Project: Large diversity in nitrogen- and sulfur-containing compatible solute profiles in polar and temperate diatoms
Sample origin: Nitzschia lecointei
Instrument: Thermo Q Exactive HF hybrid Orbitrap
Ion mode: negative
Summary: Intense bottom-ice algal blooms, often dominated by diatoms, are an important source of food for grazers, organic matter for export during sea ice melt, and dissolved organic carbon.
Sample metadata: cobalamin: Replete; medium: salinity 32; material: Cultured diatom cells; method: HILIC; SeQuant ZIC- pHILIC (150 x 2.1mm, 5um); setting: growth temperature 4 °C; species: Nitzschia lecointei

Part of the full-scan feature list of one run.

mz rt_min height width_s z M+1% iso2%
261.150 1.87 1.2e6 6 1 17 -
107.035 1.87 1.2e6 8 - - -
91.029 1.87 1.1e6 6 - - -
82.040 1.87 8.2e5 6 - - -
575.254 1.88 1.2e6 6 1 34 -
337.239 1.91 1.2e6 10 1 28 -
311.187 1.93 3.9e6 6 1 17 -
263.166 1.93 1.4e6 8 1 15 -
171.138 1.94 1.8e6 7 1 8 17
172.139 1.99 2.6e6 6 1 12 -
61.000 1.99 1.0e6 6 - - -
157.123 2.00 6.0e6 6 1 10 -
61.987 2.02 5.2e6 17 - - -
60.983 2.02 1.2e6 24 - - -
143.107 2.08 2.8e6 7 1 9 -
83.024 2.10 2.1e6 4 - - -
116.928 2.10 1.8e6 39 - - -
107.035 2.10 1.8e6 4 - - -
109.040 2.10 1.1e6 10 - - -
91.029 2.10 1.0e6 6 - - -
82.040 2.10 9.9e5 4 - - -
65.013 2.10 8.0e5 5 - - -
223.134 2.13 8.3e5 6 - - -
106.040 2.14 7.4e6 6 - - -
61.987 2.14 4.9e6 9 - - -
132.056 2.14 8.7e5 4 - - -
106.040 2.20 4.2e6 4 - - -
60.983 2.20 1.2e6 24 - - -
129.091 2.22 1.2e6 7 - - -
201.149 2.27 2.2e6 7 1 17 -
61.987 2.30 4.9e6 7 - - -
242.176 2.31 1.3e6 8 - - -
106.040 2.33 8.6e6 4 - - -
82.040 2.33 1.3e6 4 - - -
109.040 2.33 1.3e6 6 - - -
61.987 2.37 5.5e6 21 - - -
107.035 2.39 1.9e6 4 - - -
65.013 2.39 1.3e6 7 - - -
92.024 2.39 8.4e5 8 - - -
115.075 2.42 2.6e6 7 1 6 -
65.013 2.50 1.4e6 8 - - -
60.983 2.50 1.2e6 15 - - -
106.040 2.53 1.1e7 6 1 6 -
83.024 2.53 2.9e6 6 - - -
107.035 2.53 2.0e6 6 - - -
109.040 2.53 1.7e6 6 - - -
91.029 2.53 1.4e6 6 - - -
82.040 2.53 1.2e6 5 - - -
132.056 2.53 1.1e6 6 - - -
145.051 2.53 1.0e6 6 - - -
92.024 2.53 8.2e5 6 - - -
114.935 2.59 1.6e6 34 - - -
82.040 2.61 8.2e5 5 - - -
173.118 2.65 8.2e5 5 - - -
124.990 2.67 1.7e6 6 - - -
96.959 2.67 9.9e5 8 - - -
91.021 2.68 6.0e6 5 - - -
101.060 2.68 2.0e6 4 - - -
237.125 2.68 9.5e5 5 - - -
121.028 2.70 2.6e7 4 1 7 -
318.102 2.70 2.6e6 4 - - -
209.045 2.70 2.0e6 4 - - -
645.314 2.70 1.4e6 4 1 37 -
172.061 2.70 1.0e6 4 - - -
61.000 2.77 1.2e6 55 - - -
116.927 2.79 1.4e6 9 - - -
60.982 2.79 8.3e5 5 - - -
61.987 2.80 4.7e6 7 - - -
82.040 2.88 8.8e5 7 - - -
337.907 2.90 1.6e6 20 - - -
61.987 2.91 4.8e6 5 - - -
60.008 2.93 2.0e6 125 - - -
83.024 2.93 1.7e6 7 - - -
106.040 2.94 6.7e6 11 - - -
107.035 2.94 1.4e6 7 - - -
109.040 2.94 1.1e6 7 - - -
145.051 2.94 8.0e5 10 - - -
60.983 2.99 1.2e6 12 - - -
132.056 3.00 1.0e6 11 - - -
61.987 3.07 4.9e6 17 - - -
106.040 3.13 8.0e6 4 1 4 -
107.035 3.13 1.5e6 4 - - -
91.029 3.13 1.0e6 4 - - -
82.040 3.13 1.0e6 5 - - -
132.056 3.13 8.9e5 4 - - -
166.054 3.25 1.3e6 471 - - -
60.983 3.31 1.1e6 12 - - -
61.987 3.39 4.7e6 12 - - -
61.001 3.39 1.3e6 28 - - -
107.035 3.42 1.1e6 5 - - -
106.040 3.44 6.6e6 5 1 4 -
83.024 3.44 1.8e6 6 - - -
109.040 3.44 1.1e6 6 - - -
82.040 3.44 9.0e5 5 - - -
60.983 3.47 1.2e6 14 - - -
61.987 3.48 4.3e6 4 - - -
82.953 3.50 1.3e6 21 - - -
61.987 3.53 4.6e6 5 - - -
62.996 3.59 7.1e6 513 - - -
109.040 3.64 8.5e5 6 - - -
60.983 3.65 9.8e5 8 - - -
132.056 3.71 8.1e5 8 - - -
61.987 3.73 4.4e6 10 - - -
106.040 3.79 5.0e6 7 - - -
107.035 3.79 9.8e5 8 - - -
60.983 3.90 1.1e6 9 - - -
106.040 3.93 7.6e6 4 1 5 -
83.024 3.93 1.7e6 5 - - -
107.035 3.93 1.5e6 6 - - -
109.040 3.93 1.2e6 5 - - -
91.029 3.93 8.5e5 6 - - -
132.056 3.93 8.1e5 6 - - -
61.001 3.96 1.1e6 23 - - -
106.040 3.98 4.8e6 3 - - -
60.983 4.04 1.2e6 6 - - -
248.894 4.04 1.0e6 16 - - -
211.946 4.05 1.3e6 24 - - -
61.987 4.12 1.2e8 19 1 0 1
61.001 4.13 9.0e5 17 - - -
209.949 4.15 9.3e6 25 1 13 2
146.965 4.15 2.0e6 30 - - -
60.984 4.18 1.1e6 11 - - -
106.040 4.19 6.9e6 4 - - -
83.024 4.19 1.6e6 5 - - -
107.035 4.19 9.9e5 4 - - -
91.029 4.19 8.8e5 4 - - -
60.983 4.30 1.1e6 8 - - -
106.040 4.47 1.3e7 4 1 6 -
83.024 4.47 3.0e6 4 - - -
107.035 4.47 2.3e6 4 - - -
109.040 4.47 2.2e6 4 - - -
65.013 4.47 1.7e6 6 - - -
91.029 4.47 1.7e6 4 - - -
82.040 4.47 1.6e6 4 - - -
132.056 4.47 1.1e6 5 - - -
145.051 4.47 9.4e5 5 - - -
92.024 4.47 9.2e5 6 - - -
132.056 4.55 7.9e5 4 - - -
60.983 4.56 1.0e6 7 - - -
249.977 4.59 8.2e5 325 - - -
179.087 4.63 2.2e6 39 - - -
61.001 4.69 1.1e6 19 - - -
60.983 4.72 1.1e6 9 - - -
60.984 4.72 1.0e6 14 - - -
106.040 4.73 6.8e6 4 - - -
83.024 4.73 1.9e6 6 - - -
109.040 4.73 1.2e6 6 - - -
107.035 4.73 1.1e6 4 - - -
82.040 4.73 9.1e5 4 - - -
91.029 4.73 8.4e5 4 - - -
61.987 4.87 5.4e6 9 - - -
94.980 4.98 9.0e6 173 - - -
60.983 4.98 1.1e6 7 - - -
60.983 5.09 1.0e6 11 - - -
61.987 5.12 4.8e6 7 - - -
134.046 5.18 1.3e6 9 1 8 -
61.000 5.18 1.3e6 20 - - -
83.024 5.21 1.7e6 5 - - -
61.987 5.24 5.1e6 11 - - -
60.983 5.29 1.0e6 5 - - -
139.032 5.33 2.6e6 28 - - -
60.983 5.36 1.2e6 13 - - -
61.987 5.42 5.0e6 10 - - -
134.046 5.44 3.6e6 25 - - -
106.040 5.54 6.3e6 5 - - -
107.035 5.54 1.4e6 4 - - -
60.983 5.54 1.1e6 7 - - -
109.040 5.54 8.6e5 7 - - -
132.056 5.54 7.9e5 4 - - -
61.987 5.67 4.9e6 9 - - -
60.983 5.69 1.2e6 6 - - -
106.040 5.75 7.2e6 7 1 6 -
65.013 5.75 1.7e6 5 - - -
109.040 5.75 1.2e6 6 - - -
107.035 5.75 1.2e6 8 - - -
82.040 5.75 1.1e6 5 - - -
91.029 5.75 1.1e6 4 - - -
60.983 5.80 1.1e6 14 - - -
76.969 5.81 8.8e5 240 - - -
164.071 5.90 2.5e6 32 1 10 -
106.040 5.95 5.4e6 4 - - -
60.983 6.00 1.1e6 17 - - -
61.001 6.04 1.2e6 5 - - -
60.983 6.04 9.8e5 4 - - -
135.944 6.07 8.3e5 122 - - -
61.987 6.17 5.0e6 6 - - -
60.983 6.17 9.8e5 9 - - -
106.040 6.18 5.5e6 7 - - -
83.024 6.18 1.6e6 6 - - -
107.035 6.18 1.2e6 6 - - -
109.040 6.18 9.7e5 6 - - -
65.013 6.18 8.4e5 6 - - -
61.001 6.23 1.2e6 52 - - -
61.987 6.27 4.6e6 10 - - -
60.983 6.31 1.0e6 9 - - -
60.967 6.32 1.1e6 6 - - -
106.040 6.35 5.1e6 5 - - -
107.035 6.35 1.2e6 5 - - -
60.983 6.38 1.1e6 13 - - -
61.001 6.38 8.1e5 15 - - -
61.987 6.49 5.0e6 9 - - -
106.040 6.58 5.8e6 7 1 5 -
107.035 6.58 1.4e6 5 - - -
60.983 6.63 1.1e6 11 - - -
107.035 6.69 8.8e5 5 - - -
60.983 6.77 1.2e6 9 - - -
107.035 6.83 1.3e6 4 - - -
128.034 6.85 1.6e6 39 1 9 22
106.040 6.97 5.7e6 4 1 6 -
83.024 6.97 2.1e6 4 - - -
109.040 6.97 1.3e6 4 - - -
107.035 6.97 1.1e6 4 - - -
60.983 6.99 9.4e5 8 - - -
61.001 7.05 1.0e6 5 - - -
80.916 7.07 4.3e7 45 - - -
78.918 7.07 3.7e7 43 - - -
61.987 7.10 2.8e6 4 - - -
142.916 7.11 2.7e6 50 - - -
140.918 7.11 2.5e6 27 - - -
180.842 7.11 1.5e6 61 - - -
60.983 7.13 1.1e6 10 - - -
140.918 7.21 2.4e6 23 - - -
178.844 7.22 1.5e6 61 - - -
182.824 7.26 1.0e6 49 - - -
160.842 7.26 7.9e5 45 - - -
61.987 7.30 2.9e6 19 - - -
130.086 7.40 1.1e6 40 - - -
61.987 7.46 2.8e6 4 - - -
60.983 7.46 1.1e6 13 - - -
106.040 7.49 5.0e6 4 - - -
83.024 7.49 1.6e6 4 - - -
107.035 7.49 1.0e6 7 - - -
109.040 7.49 9.9e5 4 - - -
60.008 7.52 2.6e6 63 - - -
60.992 7.55 6.3e8 513 1 0 -
61.995 7.55 9.8e6 513 - - -
303.682 7.58 9.9e5 73 - - -
106.040 7.60 4.6e6 5 - - -
91.029 7.60 8.1e5 5 - - -
109.040 7.60 8.0e5 5 - - -
61.987 7.63 2.9e6 12 - - -
311.012 7.64 2.6e6 13 1 7 10
60.983 7.64 1.2e6 10 - - -
301.684 7.64 7.9e5 74 - - -
61.000 7.73 1.2e6 26 - - -
428.091 7.74 3.1e6 10 1 14 8
60.983 7.79 1.2e6 8 - - -
107.035 7.82 1.0e6 11 - - -
61.987 7.86 2.7e6 11 - - -
60.983 7.86 9.7e5 28 - - -
116.071 7.89 3.7e6 17 1 7 -
178.072 7.89 3.3e6 16 1 9 -
61.001 7.91 1.1e6 16 - - -
152.048 8.01 8.3e5 17 - - -
61.987 8.05 2.3e6 4 - - -
83.024 8.11 1.2e6 11 - - -
61.001 8.13 8.5e5 31 - - -
61.987 8.14 2.4e6 13 - - -
428.091 8.14 2.3e6 13 1 13 11
96.969 8.14 1.9e6 12 - - -
203.082 8.14 8.9e5 25 - - -
134.894 8.19 2.1e6 37 - - -
311.012 8.28 1.5e6 20 1 8 12
332.994 8.31 9.7e5 30 1 9 -
79.956 8.36 1.1e6 33 - - -
107.035 8.40 1.1e6 16 - - -
106.040 8.51 6.9e6 15 1 5 -
109.040 8.51 8.4e5 6 - - -
212.948 8.54 9.5e5 63 - - -
98.966 8.65 1.6e6 30 - - -
79.956 8.81 1.1e6 14 - - -
61.987 8.82 1.8e6 13 - - -
61.987 8.99 2.0e6 4 - - -
156.001 8.99 1.3e6 69 - - -
156.997 9.01 7.6e6 69 1 4 -
155.001 9.07 1.7e8 69 1 3 1
79.956 9.07 1.4e6 17 - - -
136.990 9.07 1.1e6 68 - - -
79.956 9.16 1.2e6 10 - - -
61.987 9.21 2.0e6 4 - - -
94.924 9.28 8.8e5 59 - - -
61.987 9.30 1.8e6 7 - - -
92.927 9.44 1.3e6 77 - - -
94.924 9.44 8.9e5 20 - - -
132.885 9.45 1.5e6 28 - - -
61.987 9.47 2.0e6 9 - - -
128.891 9.48 3.5e6 29 1 14 110
72.942 9.52 1.2e6 30 - - -
114.055 9.53 1.0e6 22 - - -
61.987 9.55 2.0e6 6 - - -
70.945 9.55 1.2e6 33 - - -
79.956 9.59 8.9e5 14 - - -
154.017 9.62 9.5e7 15 1 3 1
167.013 9.62 5.1e7 20 1 3 4
96.969 9.64 5.5e6 80 1 2 39
157.036 9.67 1.5e6 8 1 7 -
208.934 9.68 7.9e5 12 - - -
322.039 9.70 2.5e6 10 1 7 9
309.044 9.70 1.7e6 9 1 10 8
129.018 9.73 3.9e6 14 1 5 -
191.019 9.73 2.1e6 13 1 8 -
135.029 9.74 3.1e7 8 1 4 1
165.040 9.74 1.1e6 11 - - -
75.008 9.74 8.0e5 9 - - -
61.000 9.78 9.4e5 12 - - -
61.987 9.79 2.7e6 13 - - -
60.983 9.81 1.1e6 11 - - -
80.964 9.84 8.1e5 114 - - -
60.008 9.87 1.3e6 34 - - -
61.000 9.87 1.1e6 20 - - -
214.071 9.88 1.9e6 708 - - -
120.056 9.88 8.3e5 8 - - -
106.040 9.93 7.6e6 12 1 6 1
61.987 9.93 3.3e6 8 - - -
107.035 9.93 2.5e6 9 1 3 -
132.056 9.93 1.6e6 10 - - -
91.029 9.93 1.1e6 11 - - -
60.983 9.96 1.1e6 7 1 7 -
145.051 9.98 9.1e5 10 - - -
61.987 10.01 3.3e6 13 - - -
155.001 10.01 8.9e5 4 - - -
60.983 10.03 1.1e6 6 1 7 -
115.003 10.07 1.2e6 16 - - -
60.967 10.07 8.3e5 9 - - -
60.983 10.10 9.4e5 10 - - -
245.043 10.12 4.1e7 13 1 7 2
106.040 10.17 7.3e6 7 1 6 -
107.035 10.17 2.3e6 4 - - -
83.024 10.17 1.9e6 4 - - -
109.040 10.17 1.8e6 7 - - -
91.029 10.17 1.2e6 7 - - -
145.051 10.17 1.1e6 6 - - -
65.013 10.17 8.4e5 7 - - -
61.001 10.20 1.3e6 19 - - -
320.173 10.29 3.9e6 15 - - -
71.013 10.29 2.0e6 16 - - -
124.006 10.31 2.3e6 13 - - -
273.121 10.31 1.0e6 12 1 12 -
60.983 10.32 1.0e6 11 - - -
286.189 10.34 9.0e6 18 1 13 -
195.051 10.34 6.9e6 13 1 6 -
128.032 10.34 1.6e6 15 - - -
60.983 10.34 7.9e5 6 - - -
60.967 10.38 9.4e5 4 - - -
165.040 10.39 2.1e6 15 - - -
118.050 10.41 1.0e6 4 - - -
61.000 10.45 1.4e6 42 - - -
253.093 10.48 1.4e7 12 1 10 2
60.983 10.48 1.2e6 11 - - -
60.983 10.59 1.1e6 7 - - -
175.061 10.63 4.0e6 12 1 7 -
234.135 10.63 3.6e6 12 1 11 -
61.001 10.63 8.0e5 6 - - -
121.028 10.65 1.0e6 4 - - -
94.980 10.72 1.2e7 37 - - -
165.019 10.72 5.1e6 13 1 11 -
61.987 10.72 3.1e6 12 - - -
121.029 10.72 2.0e6 11 1 6 -
76.969 10.75 1.7e6 34 - - -
172.957 10.78 2.4e6 19 - - -
83.024 10.78 1.3e6 5 - - -
241.012 10.78 1.3e6 11 1 10 -
60.983 10.78 1.2e6 14 - - -
60.967 10.78 8.2e5 19 - - -
107.035 10.79 1.8e6 4 - - -
154.947 10.79 1.2e6 17 - - -
145.051 10.79 8.8e5 4 - - -
60.983 10.89 1.1e6 7 - - -
155.059 10.93 1.4e6 25 - - -
106.040 10.95 5.6e6 8 - - -
61.987 10.95 3.4e6 13 - - -
107.035 10.95 1.8e6 5 - - -
109.040 10.95 1.5e6 5 - - -
65.013 10.95 8.3e5 4 - - -
60.983 11.03 1.2e6 15 - - -
61.987 11.06 3.6e6 11 - - -
107.035 11.11 2.0e6 4 - - -
132.056 11.11 1.3e6 6 - - -
91.029 11.11 8.4e5 6 - - -
61.001 11.12 1.3e6 48 - - -
272.173 11.14 2.3e6 14 1 11 -
131.045 11.18 3.7e6 15 1 5 -
132.056 11.19 1.2e6 7 - - -
145.061 11.27 2.4e7 14 1 7 -
127.050 11.27 2.3e6 14 1 8 -
109.040 11.27 2.1e6 6 - - -
92.024 11.27 9.0e5 4 - - -
65.013 11.27 8.6e5 4 - - -
313.114 11.27 8.3e5 14 1 16 -
106.040 11.29 8.9e6 6 1 6 -
107.035 11.29 2.3e6 9 - - -
83.024 11.29 2.0e6 4 - - -
91.029 11.29 1.2e6 6 - - -
61.987 11.30 2.8e6 11 - - -
241.012 11.32 9.2e5 10 - - -
60.983 11.36 1.2e6 4 - - -
188.056 11.38 3.6e6 12 1 8 -
60.983 11.42 1.1e6 4 - - -
61.001 11.47 1.3e6 7 - - -
60.983 11.52 1.2e6 12 - - -
